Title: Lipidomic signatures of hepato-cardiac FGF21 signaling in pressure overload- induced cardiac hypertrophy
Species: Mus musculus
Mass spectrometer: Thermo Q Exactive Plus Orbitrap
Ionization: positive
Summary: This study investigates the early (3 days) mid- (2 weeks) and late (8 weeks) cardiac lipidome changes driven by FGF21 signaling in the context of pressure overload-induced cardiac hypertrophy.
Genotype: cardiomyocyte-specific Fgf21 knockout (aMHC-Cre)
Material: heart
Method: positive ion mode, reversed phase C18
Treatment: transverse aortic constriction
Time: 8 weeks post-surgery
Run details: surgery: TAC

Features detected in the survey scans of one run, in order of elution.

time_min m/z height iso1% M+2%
12.92 253.2217 7.4e5 - -
12.92 279.1817 4.2e5 - -
12.95 262.2028 4.2e5 - -
12.98 228.1345 4.2e5 - -
12.98 228.1598 3.9e5 - -
13.01 331.2494 4.8e5 - -
13.01 152.0709 4.4e5 - -
13.05 557.3993 8.2e5 - -
13.05 183.1574 5.2e5 - -
13.05 151.1121 4.4e5 - -
13.07 793.5731 4.6e5 - -
13.11 573.4412 7.4e5 - -
13.11 283.2381 6.5e5 - -
13.11 307.2129 5.4e5 - -
13.14 340.3939 1.0e6 - -
13.14 285.3345 9.2e5 - -
13.14 749.5465 7.9e5 - -
13.17 834.6017 7.7e5 - -
13.17 202.1804 6.3e5 - -
13.17 163.0868 5.3e5 - -
13.20 396.3323 7.8e5 - -
13.20 304.2021 5.6e5 - -
13.20 193.0974 5.4e5 - -
13.23 321.2537 5.7e5 - -
13.23 256.1909 5.6e5 - -
13.23 262.1551 5.5e5 - -
13.26 162.1127 9.2e5 - -
13.26 388.3939 7.1e5 - -
13.29 269.1972 6.4e5 - -
13.32 178.0865 5.0e5 - -
13.38 162.1126 9.7e5 - -
13.38 162.0916 7.4e5 - -
13.38 171.1130 5.6e5 - -
13.41 983.8767 9.7e5 - -
13.41 338.3418 7.0e5 - -
13.47 185.2014 5.7e5 - -
13.54 642.6306 9.8e5 - -
13.54 244.2020 5.3e5 - -
13.57 162.1119 1.0e6 - -
13.57 685.6252 9.4e5 59 -
13.57 212.1476 6.2e5 - -
13.57 335.2442 5.7e5 - -
13.57 262.2028 5.5e5 - -
13.60 984.8803 5.8e5 - -
13.66 170.1372 6.8e5 - -
13.69 749.5465 6.4e5 - -
13.72 242.2057 6.9e5 - -
13.72 193.1612 6.4e5 - -
13.72 193.0975 5.9e5 - -
13.72 228.1345 5.6e5 - -
13.75 307.2493 6.4e5 - -
13.75 178.0865 5.8e5 - -
13.78 663.4548 8.6e5 - -
13.78 208.1699 7.6e5 - -
13.78 255.1816 5.5e5 - -
13.81 638.6093 9.6e5 - -
13.84 256.1909 6.7e5 - -
13.90 335.2442 6.2e5 - -
13.93 722.5283 7.8e5 - -
13.93 268.2383 5.8e5 - -
13.96 252.1789 5.7e5 - -
13.99 281.2224 7.6e5 - -
14.02 666.6409 8.3e5 - -
14.05 396.3324 6.7e5 - -
14.08 308.1969 7.1e5 - -
14.08 221.2015 5.9e5 - -
14.11 173.1077 7.0e5 - -
14.14 236.2122 6.1e5 - -
14.17 157.0973 6.2e5 - -
14.17 183.1574 6.1e5 - -
14.17 265.1660 5.9e5 - -
14.20 213.1681 6.9e5 - -
14.20 307.2129 6.5e5 - -
14.20 291.2373 5.7e5 - -
14.23 254.1500 7.2e5 - -
14.26 236.1867 1.1e6 - -
14.26 335.2443 6.6e5 - -
14.26 197.2016 6.4e5 - -
14.26 159.1130 5.8e5 - -
14.26 295.2493 5.4e5 - -
14.32 187.1233 7.0e5 - -
14.35 262.1552 5.8e5 - -
14.38 180.1579 7.5e5 - -
14.38 173.1288 7.3e5 - -
14.38 209.1762 7.1e5 - -
14.41 571.4150 6.2e5 - -
14.41 160.0971 5.4e5 - -
14.44 152.1266 7.3e5 - -
14.44 275.1755 6.6e5 - -
14.44 171.1575 5.8e5 - -
14.47 224.1870 6.9e5 - -
14.47 228.1345 6.8e5 - -
14.47 233.1288 6.5e5 - -
14.47 238.1995 6.1e5 - -
14.50 193.0975 7.1e5 - -
14.50 155.1546 6.5e5 - -
14.50 171.1131 6.3e5 - -
14.53 252.1789 6.6e5 - -
14.56 152.1436 7.6e5 - -
14.56 272.1970 5.7e5 - -
